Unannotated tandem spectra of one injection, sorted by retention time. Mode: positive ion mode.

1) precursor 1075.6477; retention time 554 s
255.100 5
312.254 6
335.160 5
509.141 5
518.489 10
521.359 5
595.449 6
665.500 5
687.486 8
735.424 5
745.491 8
822.567 5
911.577 34
912.571 11
918.572 5
923.523 5
933.566 5
1075.646 100

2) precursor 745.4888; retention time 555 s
184.051 75
185.053 6
313.261 3
428.369 8
429.371 2
469.116 3
489.241 8
490.246 2
497.308 15
498.309 4
687.479 2
742.579 3
745.489 100

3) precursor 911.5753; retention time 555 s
313.261 1
314.264 1
347.086 1
515.260 1
655.335 2
656.336 1
659.362 6
660.367 2
745.489 1
746.488 1
749.531 1
911.575 100

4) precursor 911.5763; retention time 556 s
104.075 1
313.261 1
314.266 1
347.083 1
515.257 1
655.333 2
656.337 1
659.362 8
660.367 2
749.524 1
750.522 1
911.576 100

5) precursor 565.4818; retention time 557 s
81.034 4
95.052 5
109.071 4
123.089 4
217.178 4
235.189 7
239.220 4
257.233 4
281.281 4
282.266 16
283.268 4
309.232 15
310.298 13
313.262 100
314.265 28
315.267 5
325.210 5
547.467 4

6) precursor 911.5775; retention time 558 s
104.075 4
184.051 2
207.980 1
313.264 1
510.389 1
515.258 2
518.347 5
519.363 1
536.354 1
655.330 4
656.340 1
659.364 7
660.364 2
661.364 1
749.524 1
750.538 1
909.612 1
911.576 100

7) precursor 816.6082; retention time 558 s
86.063 5
104.075 24
132.074 11
138.064 10
184.052 30
257.209 4
274.237 5
290.233 5
328.310 10
636.556 7
757.516 7
758.511 4
798.591 27
799.593 22
800.600 6
813.551 6
814.587 25
816.602 100

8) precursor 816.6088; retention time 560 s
104.075 33
132.073 11
138.063 4
156.075 2
184.052 38
328.309 5
499.337 2
602.552 3
633.516 4
634.529 2
757.516 9
798.592 32
799.593 15
800.606 9
813.532 3
813.642 2
814.590 26
816.602 100

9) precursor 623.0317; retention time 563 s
289.930 5
290.914 4
331.943 9
351.950 8
393.963 17
413.971 11
415.965 11
455.982 15
457.979 5
475.990 19
477.986 31
540.004 87
541.006 9
558.014 26
623.032 100

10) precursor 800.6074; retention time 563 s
86.062 1
104.075 18
105.078 1
124.972 1
132.074 7
146.954 1
178.084 2
184.051 19
185.054 2
472.364 1
497.392 1
544.365 1
545.356 1
738.553 1
797.628 1
798.549 1
798.632 1
800.607 100

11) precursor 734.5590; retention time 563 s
95.053 9
147.090 14
149.107 9
157.078 8
161.109 10
175.123 9
182.037 10
184.052 100
185.055 8
339.282 8
361.262 17
383.364 35
384.360 15
554.495 9
679.464 17
731.530 8
731.596 19
732.604 10

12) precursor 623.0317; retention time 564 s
269.923 4
289.930 6
290.915 4
331.942 9
351.949 8
353.946 4
393.962 16
413.970 10
415.967 11
455.983 16
457.978 5
475.990 18
477.986 32
540.003 82
541.007 10
558.015 30
623.032 100

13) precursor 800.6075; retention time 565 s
86.060 1
104.075 14
132.074 7
178.085 2
184.051 20
185.054 2
283.005 1
472.363 1
497.392 3
498.395 1
544.359 1
738.553 1
797.517 1
797.626 1
798.521 1
798.653 1
800.607 100

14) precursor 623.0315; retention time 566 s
289.928 5
331.944 7
351.951 5
393.963 15
413.972 10
415.965 9
455.982 12
457.977 4
475.990 14
477.985 29
540.004 74
541.008 9
558.014 24
623.031 100

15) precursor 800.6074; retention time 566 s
86.064 1
104.075 19
105.078 1
132.074 6
133.077 1
178.084 1
184.050 20
185.055 2
325.203 1
327.216 1
340.217 1
472.358 1
497.391 1
499.273 1
797.629 2
798.535 1
798.642 1
800.607 100

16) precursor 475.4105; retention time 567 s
95.054 9
107.053 6
109.069 8
121.074 6
137.109 7
147.090 7
163.123 5
184.869 7
189.143 5
253.027 100
254.029 8
271.035 7
309.091 65
310.103 5
365.156 50
366.171 6
461.259 9
473.347 15

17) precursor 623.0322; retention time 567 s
269.923 5
289.929 6
329.947 4
331.943 11
351.950 8
353.946 5
373.957 4
393.963 24
413.969 12
415.965 15
455.982 17
457.978 5
475.989 19
477.985 36
540.004 94
541.006 10
558.014 29
623.031 100

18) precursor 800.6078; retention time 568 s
104.075 19
105.078 1
132.074 6
146.956 1
178.084 1
184.051 22
185.056 2
283.007 1
340.218 1
358.231 1
472.358 1
544.362 1
797.511 1
797.637 2
798.566 1
798.640 1
800.607 100

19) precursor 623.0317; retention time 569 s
289.930 5
329.948 4
331.942 8
351.950 8
353.946 4
393.964 19
413.969 12
415.965 10
455.982 16
457.979 5
475.989 21
477.985 32
478.982 4
540.004 83
541.007 9
558.015 28
623.032 100

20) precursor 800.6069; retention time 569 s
86.060 1
104.075 15
124.971 1
132.074 5
178.085 1
184.051 21
185.056 1
290.235 1
325.200 1
340.217 1
358.227 2
472.358 1
734.541 1
797.541 1
797.620 1
798.534 1
798.651 2
800.607 100

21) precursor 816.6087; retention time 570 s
104.075 13
132.073 5
184.051 100
185.055 4
629.551 4
747.502 7
748.501 4
757.510 4
759.523 3
798.599 24
799.603 13
800.603 6
814.602 7
816.604 63

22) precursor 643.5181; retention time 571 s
95.052 4
133.073 4
256.246 5
262.238 72
263.242 13
264.252 9
280.250 29
281.252 8
334.300 5
500.479 96
501.483 35
502.492 18
518.490 100
519.492 36
520.503 18
521.508 4
640.442 4
641.461 5

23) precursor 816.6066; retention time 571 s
104.075 13
132.074 9
184.051 100
185.053 9
630.545 3
747.507 4
757.531 3
759.534 3
798.601 22
799.592 14
800.613 4
813.558 3
813.629 3
814.570 4
814.635 5
816.604 65

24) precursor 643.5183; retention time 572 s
95.053 4
126.004 4
256.246 5
262.237 71
263.240 13
264.252 14
280.250 30
281.254 5
500.479 100
501.483 38
502.493 17
503.496 4
518.490 100
519.493 33
520.501 20
521.506 4
625.505 5
641.472 5

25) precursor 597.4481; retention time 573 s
121.069 1
124.058 1
161.106 1
241.142 1
319.215 5
323.188 2
325.160 1
337.166 1
339.183 7
340.189 2
341.198 26
342.202 5
343.215 4
579.438 2
593.426 1
594.416 8
595.435 18
597.447 100

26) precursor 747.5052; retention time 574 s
184.051 92
185.055 7
491.258 7
497.307 17
498.311 4
744.591 5
745.596 3
747.505 100

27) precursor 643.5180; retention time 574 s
81.034 4
95.052 4
245.210 4
256.247 4
262.238 62
263.241 15
264.253 13
280.250 28
281.252 5
334.299 5
500.480 97
501.482 37
502.493 22
503.495 5
518.490 100
519.494 36
520.503 23
641.472 5

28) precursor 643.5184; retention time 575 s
95.052 6
133.073 4
245.210 4
262.238 67
263.242 13
264.253 16
280.250 27
281.252 8
500.480 100
501.483 38
502.492 20
503.498 6
518.491 91
519.493 33
520.502 25
521.508 5
625.509 5
641.478 5

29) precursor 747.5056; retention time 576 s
184.051 100
185.055 6
497.304 6
744.590 7
745.596 4
747.505 37

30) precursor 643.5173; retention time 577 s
95.053 4
97.069 5
256.247 6
262.238 68
263.242 16
264.252 19
280.249 30
281.253 6
334.298 4
500.479 100
501.481 37
502.492 23
503.497 9
518.491 89
519.494 35
520.503 29
521.508 4
641.470 8

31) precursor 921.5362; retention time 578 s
565.199 6
583.215 4
593.193 8
594.198 5
625.221 100
626.225 41
627.221 50
628.226 10
629.230 4
642.228 8
643.232 42
644.236 22
645.228 23
646.232 9
903.524 13
904.527 8
905.527 5
921.526 11

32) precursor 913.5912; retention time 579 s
104.074 2
371.253 2
419.247 4
445.289 5
517.271 12
518.275 3
657.348 3
659.364 7
683.522 26
684.527 23
685.535 9
909.535 2
910.544 7
910.719 17
911.562 6
911.641 3
911.718 14
913.591 100

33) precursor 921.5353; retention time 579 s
565.200 4
583.212 5
584.207 4
593.194 8
625.222 100
626.227 38
627.220 34
628.223 11
642.227 7
643.234 45
644.236 21
645.230 19
646.228 8
903.533 9
904.525 8
905.524 4
906.531 4
921.538 12

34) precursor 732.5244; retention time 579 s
121.072 7
147.090 7
161.108 9
184.049 9
352.250 37
353.255 8
361.264 10
383.358 20
428.367 50
429.372 15
476.277 63
477.281 15
593.417 8
608.499 34
609.506 11
730.501 11
730.602 100
732.521 74

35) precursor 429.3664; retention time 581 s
137.068 4
139.048 4
149.070 11
163.087 19
165.067 100
166.070 17
173.072 5
175.091 8
177.068 21
187.090 7
191.085 13
201.107 5
205.102 16
219.121 12
233.137 7
247.153 6
427.295 5
429.367 18

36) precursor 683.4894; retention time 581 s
121.072 3
149.073 4
151.051 5
163.053 11
165.067 29
177.068 9
203.086 15
205.102 3
273.171 19
283.158 11
301.168 33
302.173 6
333.195 100
334.198 21
351.276 4
680.579 4
681.504 7
683.489 5

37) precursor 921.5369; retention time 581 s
583.205 7
584.206 4
593.200 5
625.222 100
626.223 37
627.219 39
628.221 17
629.221 4
642.224 14
643.233 52
644.233 18
645.230 14
646.236 4
903.522 13
904.529 6
905.524 7
906.517 4
921.540 10

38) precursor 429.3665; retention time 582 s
135.052 3
139.048 3
149.070 11
163.088 18
165.067 100
166.070 10
175.090 5
177.068 14
177.106 4
187.091 4
191.085 18
201.106 6
205.102 18
219.118 8
233.135 3
247.151 3
429.366 13

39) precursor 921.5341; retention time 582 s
565.198 3
583.207 5
593.197 10
594.202 4
625.222 100
626.222 43
627.222 38
628.224 13
642.224 8
643.232 37
644.236 16
645.229 16
646.235 7
903.525 10
904.520 8
905.521 6
918.565 3
921.538 9

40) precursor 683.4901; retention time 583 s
151.051 13
163.053 15
165.067 28
177.070 12
189.071 4
191.085 6
203.085 20
273.171 10
283.152 9
301.168 42
302.172 6
315.180 4
333.195 100
334.199 26
351.278 4
627.439 11
628.450 5
681.517 6

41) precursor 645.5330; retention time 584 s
95.052 8
262.237 60
263.241 12
264.253 91
265.255 21
280.250 53
281.253 14
500.479 96
501.481 34
502.494 97
503.498 35
518.490 94
519.494 36
520.505 100
521.509 37
522.513 7
627.520 8
643.490 15

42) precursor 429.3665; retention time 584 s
149.070 14
163.087 19
165.066 100
166.071 13
173.107 5
175.090 8
177.068 24
187.090 6
189.107 6
191.086 13
192.090 5
201.109 6
205.101 23
219.119 9
220.121 6
427.203 5
427.295 18
429.365 7

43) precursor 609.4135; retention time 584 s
188.022 100
189.023 10
297.196 12
337.165 42
338.172 25
339.178 12
353.161 48
355.177 13
355.219 14
549.388 24
551.407 13
577.385 35
578.392 30
591.399 43
592.410 21
607.425 21
607.489 10
609.417 89

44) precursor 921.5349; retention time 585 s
593.196 7
595.191 4
613.187 5
614.196 4
625.221 100
626.224 45
627.222 39
628.225 12
642.225 5
643.230 41
644.231 21
645.231 21
646.228 8
903.524 10
904.521 7
905.533 4
919.555 4
921.534 12

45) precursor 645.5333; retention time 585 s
107.054 7
256.248 8
262.237 44
263.242 9
264.254 81
265.255 15
280.250 58
281.252 11
500.479 66
501.482 24
502.494 100
503.498 39
504.505 9
518.490 65
519.493 22
520.506 89
521.508 41
643.494 18

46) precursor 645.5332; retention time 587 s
95.053 7
262.238 35
263.243 7
264.253 71
265.256 18
280.249 43
281.252 11
500.479 51
501.482 19
502.495 93
503.498 38
504.501 8
518.491 46
519.493 19
520.505 100
521.509 28
522.510 9
643.489 21

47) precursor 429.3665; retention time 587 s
149.068 6
159.092 5
163.087 26
164.090 5
165.067 100
166.071 10
175.089 7
177.065 7
178.074 4
190.077 5
191.085 21
201.108 6
205.101 15
206.103 4
219.119 9
367.178 6
427.201 5
429.366 9

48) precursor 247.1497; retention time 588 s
83.026 4
105.039 5
107.030 9
118.936 4
124.058 100
145.071 4
148.061 19
165.089 15
189.089 5

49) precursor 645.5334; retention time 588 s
121.072 7
262.237 32
263.237 5
264.254 79
265.257 19
280.250 38
281.251 8
500.479 48
501.483 14
502.494 100
503.499 35
518.490 35
519.495 17
520.505 95
521.509 34
522.515 8
627.520 6
643.489 18

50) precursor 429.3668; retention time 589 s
135.055 4
149.071 13
163.088 15
164.092 5
165.067 100
166.071 16
167.047 6
175.089 7
177.067 21
177.104 7
187.089 8
189.104 6
191.085 15
205.101 15
219.120 10
261.166 4
427.295 8
429.364 20

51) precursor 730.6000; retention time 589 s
84.993 6
105.038 3
109.068 3
147.090 6
149.105 5
161.107 5
175.124 6
184.050 7
187.125 4
285.207 5
369.292 5
383.359 21
384.366 6
428.368 48
429.368 15
476.275 4
728.545 5
730.599 100

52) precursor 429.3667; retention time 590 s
137.069 7
149.070 11
151.049 4
159.091 4
163.088 18
165.067 100
166.070 11
167.046 3
175.088 6
177.069 17
177.105 4
187.091 3
191.085 16
192.090 3
205.102 17
219.119 8
233.135 4
429.365 13

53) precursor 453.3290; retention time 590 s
187.015 100
188.018 10
205.027 3
453.328 11

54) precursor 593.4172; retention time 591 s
173.110 1
175.125 1
177.070 2
238.237 1
313.261 2
323.184 1
325.201 1
337.166 21
338.171 7
339.179 4
339.215 2
339.287 4
341.196 2
355.173 2
590.427 2
590.474 1
591.442 3
593.417 100

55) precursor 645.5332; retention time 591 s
135.089 6
262.238 26
264.254 76
265.256 19
280.250 38
281.252 9
343.215 11
500.478 39
501.484 14
502.495 100
503.499 40
504.498 6
518.491 39
519.492 10
520.506 95
521.509 35
522.512 8
643.487 16

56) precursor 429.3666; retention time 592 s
135.053 5
137.069 7
149.070 15
163.088 20
165.067 100
166.070 11
175.090 6
177.068 16
177.105 4
187.090 5
191.085 18
201.108 4
205.102 14
219.119 9
233.136 5
429.365 13

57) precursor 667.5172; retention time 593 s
129.974 17
147.988 100
165.999 5
264.255 5
284.801 5
540.473 21
541.472 7
542.488 68
543.494 25
558.486 27
559.478 4
560.500 70
561.501 29
562.511 6
622.036 9
664.507 7
665.497 22
667.518 78

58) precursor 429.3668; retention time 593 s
109.070 3
135.053 4
137.069 5
149.070 14
159.092 4
163.088 17
165.067 100
166.071 13
175.088 7
177.068 19
187.090 4
191.085 15
201.106 3
205.103 17
219.119 10
233.138 7
427.299 3
429.367 14

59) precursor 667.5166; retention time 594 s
129.976 10
145.075 6
147.987 100
148.993 8
233.098 4
540.473 17
541.474 9
542.493 60
543.493 21
544.499 7
558.481 15
559.492 8
560.499 68
561.506 21
607.431 4
665.451 9
665.497 22
667.516 77

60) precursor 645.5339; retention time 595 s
256.249 7
262.238 16
264.253 89
265.256 18
280.250 43
281.253 7
500.480 22
501.485 5
502.494 100
503.498 38
504.500 7
518.489 24
519.495 8
520.506 100
521.510 37
522.513 10
642.477 5
643.490 10

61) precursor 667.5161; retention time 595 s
129.975 13
147.987 100
502.511 5
540.473 18
541.479 12
542.489 69
543.494 23
544.499 8
558.481 17
559.484 9
560.498 76
561.504 28
562.504 5
622.028 6
664.485 4
664.577 4
665.500 34
667.515 98

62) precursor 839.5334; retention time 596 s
83.052 10
147.986 10
184.051 23
275.187 8
415.317 9
511.294 10
526.323 11
583.290 8
657.579 14
667.517 9
668.524 30
701.506 9
778.594 13
779.516 18
781.515 8
836.584 8
837.616 16
839.529 100

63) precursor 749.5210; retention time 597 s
109.070 1
184.051 8
185.054 1
239.219 1
243.065 1
313.261 2
314.266 1
475.321 1
493.272 7
494.281 2
497.305 18
498.308 4
499.319 1
689.499 1
746.543 1
746.588 1
747.558 1
749.520 100

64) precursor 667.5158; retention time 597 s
129.974 12
147.987 85
226.936 4
284.803 5
540.468 12
541.473 6
542.490 64
543.494 22
544.493 7
558.479 21
559.488 6
560.502 65
561.506 23
562.503 6
622.032 5
664.731 4
665.501 23
667.515 100

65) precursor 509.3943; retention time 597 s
84.994 2
135.088 2
181.061 2
184.866 3
256.249 10
264.255 6
265.253 2
283.250 5
339.141 2
339.180 4
356.372 2
453.388 2
507.323 2
507.378 3
509.395 100

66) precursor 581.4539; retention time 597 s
119.056 4
123.089 4
133.074 6
161.104 4
203.084 4
282.266 7
284.182 4
296.319 5
325.201 100
326.210 19
327.213 18
328.218 6
352.383 4
510.400 4
558.015 8
578.429 9
579.440 33
581.451 71

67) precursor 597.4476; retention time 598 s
237.056 3
297.168 2
339.183 11
340.189 5
341.198 25
342.201 7
343.213 8
483.374 3
535.447 6
553.431 5
577.426 3
579.442 3
582.456 3
594.418 6
595.435 82
597.448 100

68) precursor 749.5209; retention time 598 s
184.051 4
185.057 1
186.055 1
239.222 1
309.231 1
313.263 2
314.264 1
383.360 1
475.321 1
493.274 8
494.277 2
497.304 17
498.307 6
499.313 1
689.504 1
746.590 1
747.526 1
749.521 100

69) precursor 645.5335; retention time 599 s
262.238 15
264.254 83
265.258 15
280.249 38
281.254 7
386.232 6
500.479 21
501.483 9
502.496 100
503.499 47
504.504 5
518.489 26
519.494 7
520.506 97
521.508 39
522.513 7
642.479 27
643.486 15

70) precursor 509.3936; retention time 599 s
228.215 5
240.182 4
256.246 23
257.252 4
283.249 9
284.254 5
291.132 4
340.189 7
341.204 7
343.210 7
356.377 4
507.254 4
507.327 5
509.392 100

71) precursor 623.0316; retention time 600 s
269.925 4
289.929 6
290.913 4
331.944 10
351.949 6
353.946 4
393.963 20
413.969 15
415.965 13
455.982 16
457.978 5
475.990 19
477.986 33
478.980 4
540.003 90
541.008 11
558.014 33
623.032 100

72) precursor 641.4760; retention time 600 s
262.237 4
264.254 13
280.250 6
383.212 3
385.226 8
386.229 2
500.480 7
501.479 1
502.495 16
503.499 2
518.489 5
519.492 2
520.506 18
521.513 3
581.454 9
582.453 4
639.465 4
641.476 100

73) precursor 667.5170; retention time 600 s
129.976 11
137.069 8
147.987 100
173.109 9
285.206 7
355.216 16
540.474 19
542.490 60
543.491 25
558.479 15
559.488 10
560.499 95
561.501 34
611.460 16
612.489 10
665.437 7
665.493 20
667.516 95

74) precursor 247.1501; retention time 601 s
80.912 4
107.029 11
124.058 100
125.060 8
148.060 22
163.069 4
165.089 13
166.096 5
189.092 12
206.121 4

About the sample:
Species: Sarcophyton glaucum
Instrument: maXis
Extract: dichloromethane-methanol (1:1)
Setting: Siaies Tunnel
Latitude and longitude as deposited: 7.31 N, 134.23 E
Method: C18 reverse phase, ESI positive, maXis
Material: soft coral crude extract
Strain: S. glaucum clade D
Study: Sarcophyton coral samples from Palau
Keywords: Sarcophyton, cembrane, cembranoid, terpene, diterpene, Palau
